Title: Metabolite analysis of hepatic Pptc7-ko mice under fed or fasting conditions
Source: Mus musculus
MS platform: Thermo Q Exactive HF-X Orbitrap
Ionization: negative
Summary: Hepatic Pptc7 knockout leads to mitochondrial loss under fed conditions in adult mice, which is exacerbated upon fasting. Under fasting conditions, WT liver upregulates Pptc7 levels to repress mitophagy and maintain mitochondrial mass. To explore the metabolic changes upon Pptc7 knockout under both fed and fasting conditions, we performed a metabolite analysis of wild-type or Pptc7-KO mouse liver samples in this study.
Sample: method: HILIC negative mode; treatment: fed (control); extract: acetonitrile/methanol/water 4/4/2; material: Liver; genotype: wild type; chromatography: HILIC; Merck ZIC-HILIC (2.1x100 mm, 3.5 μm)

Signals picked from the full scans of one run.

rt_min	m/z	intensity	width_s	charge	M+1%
10.66	76.969	5.5e5	30	-	-
10.67	202.071	1.2e6	5	-	-
10.68	468.129	4.1e6	6	1	22
10.68	305.975	3.6e6	2	-	-
10.68	136.990	1.9e6	28	-	-
10.68	262.094	5.8e5	3	-	-
10.68	306.352	5.6e5	7	-	-
10.69	305.797	2.5e6	5	-	-
10.69	357.104	2.5e6	8	-	-
10.69	366.043	2.2e6	7	-	-
10.69	344.032	1.6e6	6	-	-
10.69	310.077	1.3e6	5	-	-
10.69	286.093	1.3e6	4	-	-
10.69	289.069	1.1e6	5	-	-
10.69	179.045	9.1e5	5	-	-
10.69	384.054	8.7e5	6	-	-
10.69	308.566	8.5e5	5	-	-
10.69	144.969	7.0e5	2	-	-
10.69	198.088	6.6e5	3	-	-
10.69	171.076	6.5e5	6	-	-
10.69	141.066	5.2e5	4	-	-
10.69	310.055	5.0e5	5	-	-
10.69	260.088	1.8e6	5	-	-
10.70	71.013	2.7e6	6	-	-
10.70	307.398	1.5e6	3	-	-
10.70	304.763	1.5e6	3	-	-
10.70	197.056	1.1e6	5	-	-
10.70	112.039	1.1e6	5	-	-
10.70	242.078	1.0e6	4	-	-
10.70	76.521	9.8e5	4	-	-
10.70	261.072	7.4e5	4	-	-
10.70	155.082	6.2e5	5	-	-
10.70	135.055	5.3e5	6	-	-
10.71	228.099	3.9e6	5	1	14
10.71	156.029	3.5e6	4	-	-
10.71	143.045	3.2e6	5	-	-
10.71	615.158	1.7e6	5	-	-
10.71	76.518	9.8e5	3	-	-
10.71	153.066	8.3e5	5	-	-
10.71	308.833	8.2e5	4	-	-
10.71	184.108	7.2e5	4	-	-
10.71	306.982	6.6e5	4	-	-
10.71	185.056	5.3e5	5	-	-
10.72	635.142	3.8e6	6	1	27
10.72	210.088	3.6e6	5	1	14
10.72	306.431	3.4e6	4	-	-
10.72	160.006	3.0e6	5	-	-
10.72	291.131	2.5e6	3	-	-
10.72	177.033	2.1e6	5	-	-
10.72	306.361	1.7e6	5	-	-
10.72	307.672	1.4e6	4	-	-
10.72	262.086	1.0e6	5	-	-
10.72	303.618	1.0e6	5	-	-
10.72	303.357	1.0e6	4	-	-
10.72	109.040	9.3e5	5	-	-
10.72	82.029	8.6e5	5	-	-
10.72	84.044	7.7e5	5	-	-
10.72	145.581	7.2e5	5	-	-
10.72	144.633	6.3e5	3	-	-
10.72	76.563	5.4e5	4	-	-
10.72	145.488	5.3e5	5	-	-
10.73	101.071	3.8e6	5	-	-
10.73	241.049	1.3e6	5	-	-
10.73	410.050	9.3e5	7	-	-
10.73	125.035	8.7e5	5	-	-
10.73	99.055	8.1e5	5	-	-
10.73	651.110	7.7e5	5	-	-
10.73	144.635	5.2e5	3	-	-
10.74	227.064	3.1e6	6	-	-
10.74	218.066	2.4e6	5	-	-
10.74	313.113	2.0e6	5	-	-
10.74	133.111	1.7e6	4	-	-
10.74	657.124	5.1e5	6	-	-
10.75	158.911	2.6e6	3	-	-
10.75	253.049	2.0e6	4	-	-
10.75	160.910	1.9e6	3	-	-
10.75	412.533	1.9e6	2	2	36
10.75	143.034	6.1e5	2	-	-
10.76	319.026	2.1e6	4	-	-
10.76	132.933	8.5e5	5	-	-
10.76	239.034	7.7e5	4	-	-
10.76	133.095	5.3e5	5	-	-
10.77	125.899	5.4e5	20	-	-
10.78	535.037	3.4e6	4	1	18
10.78	262.093	1.1e6	5	1	16
10.78	275.021	9.4e5	4	-	-
10.78	458.073	6.0e5	4	-	-
10.78	72.992	2.8e6	3	-	-
10.78	134.893	2.4e6	5	1	11
10.78	232.939	1.5e6	5	-	-
10.78	123.901	1.2e6	22	-	-
10.78	331.947	8.3e5	4	-	-
10.78	132.638	7.8e5	3	-	-
10.78	217.991	7.8e5	3	-	-
10.78	133.390	7.4e5	3	-	-
10.78	116.933	6.0e5	8	-	-
10.79	235.953	3.1e6	4	-	-
10.79	146.965	2.1e6	4	-	-
10.79	208.934	1.9e6	4	-	-
10.79	233.924	1.2e6	6	1	15
10.79	313.931	1.0e6	3	-	-
10.79	373.038	9.6e5	3	-	-
10.79	234.921	9.3e5	6	-	-
10.79	210.931	9.2e5	4	-	-
10.79	133.470	5.6e5	7	-	-
10.79	618.085	5.4e5	5	-	-
10.80	355.088	2.2e6	13	-	-
10.80	310.902	2.2e6	6	-	-
10.80	292.891	1.9e6	5	-	-
10.80	336.898	1.7e6	6	1	17
10.80	231.098	1.6e6	6	-	-
10.80	370.869	1.0e6	4	1	32
10.80	333.058	8.7e5	12	-	-
10.80	216.098	6.9e5	3	-	-
10.80	293.891	5.4e5	5	-	-
10.81	84.950	2.8e6	5	-	-
10.81	308.992	2.6e6	5	-	-
10.81	133.114	2.4e6	3	-	-
10.81	91.029	1.1e6	10	-	-
10.82	314.965	2.4e6	4	1	15
10.82	104.034	1.8e6	2	-	-
10.82	235.991	1.5e6	7	-	-
10.82	317.135	1.2e6	3	-	-
10.82	348.935	1.1e6	5	-	-
10.82	400.049	7.8e5	2	-	-
10.82	426.912	7.7e5	4	-	-
10.82	444.923	7.7e5	3	1	29
10.82	386.969	7.3e5	3	-	-
10.83	207.955	2.6e6	3	-	-
10.83	144.077	1.4e6	4	-	-
10.83	313.969	7.4e5	4	-	-
10.83	247.990	5.6e5	5	-	-
10.84	320.011	1.0e6	6	-	-
10.84	113.035	6.7e5	5	-	-
10.84	85.028	5.8e5	10	-	-
10.85	145.931	4.2e6	6	-	-
10.85	643.025	2.6e6	4	1	24
10.85	146.157	2.2e6	5	-	-
10.85	146.079	2.0e6	6	-	-
10.85	146.161	1.8e6	6	-	-
10.85	422.087	1.4e6	3	1	20
10.85	156.027	1.2e6	5	-	-
10.85	564.179	1.1e6	4	-	-
10.85	278.088	9.0e5	4	-	-
10.85	306.119	8.1e5	3	-	-
10.85	584.021	5.9e5	4	-	-
10.85	323.028	5.9e5	4	-	-
10.85	330.014	5.5e5	4	-	-
10.86	282.522	2.3e6	4	-	-
10.86	170.012	2.1e6	4	-	-
10.86	462.031	1.7e6	3	1	14
10.86	721.003	1.4e6	3	1	23
10.86	245.971	1.2e6	7	-	-
10.86	593.043	1.1e6	3	-	-
10.86	234.061	6.2e5	4	-	-
10.86	603.003	6.2e5	4	-	-
10.86	565.906	5.5e5	4	-	-
10.86	564.797	5.5e5	4	-	-
10.86	576.032	5.2e5	3	2	46
10.86	272.054	5.2e5	5	-	-
10.87	147.042	2.1e6	5	-	-
10.87	217.082	1.6e6	5	-	-
10.87	183.970	9.9e5	6	-	-
10.87	279.072	9.0e5	3	-	-
10.87	145.612	7.9e5	3	-	-
10.87	397.988	7.5e5	6	-	-
10.88	168.027	3.3e6	6	-	-
10.88	315.081	2.1e6	5	-	-
10.88	613.140	1.5e6	4	1	28
10.88	228.048	1.5e6	6	-	-
10.88	485.101	1.2e6	4	-	-
10.88	221.066	1.2e6	5	-	-
10.88	242.047	8.0e5	3	-	-
10.88	146.480	7.9e5	3	-	-
10.88	146.477	7.6e5	4	-	-
10.88	424.085	5.6e5	4	-	-
10.89	101.023	4.2e6	18	1	6
10.89	254.991	2.7e6	4	-	-
10.89	177.040	1.0e6	6	-	-
10.89	809.155	7.5e5	3	1	64
10.89	624.566	6.8e5	3	-	-
10.90	114.019	1.3e6	6	-	-
10.91	460.077	3.2e6	4	1	15
10.91	662.604	2.5e6	3	-	-
10.91	406.092	1.3e6	4	-	-
10.91	562.036	9.4e5	4	-	-
10.91	114.935	7.8e5	4	-	-
10.91	836.067	6.7e5	4	1	31
10.91	408.011	5.6e5	4	-	-
10.91	265.056	5.0e5	4	-	-
10.92	744.105	5.6e5	4	-	-
10.92	229.534	5.2e5	4	-	-
10.92	71.013	2.3e6	9	-	-
10.92	133.111	2.1e6	6	-	-
10.92	96.975	1.8e6	12	-	-
10.92	235.991	1.1e6	6	-	-
10.92	88.987	8.1e5	6	-	-
10.93	254.981	2.6e6	4	-	-
10.93	135.029	1.2e6	11	-	-
10.93	380.102	9.6e5	4	-	-
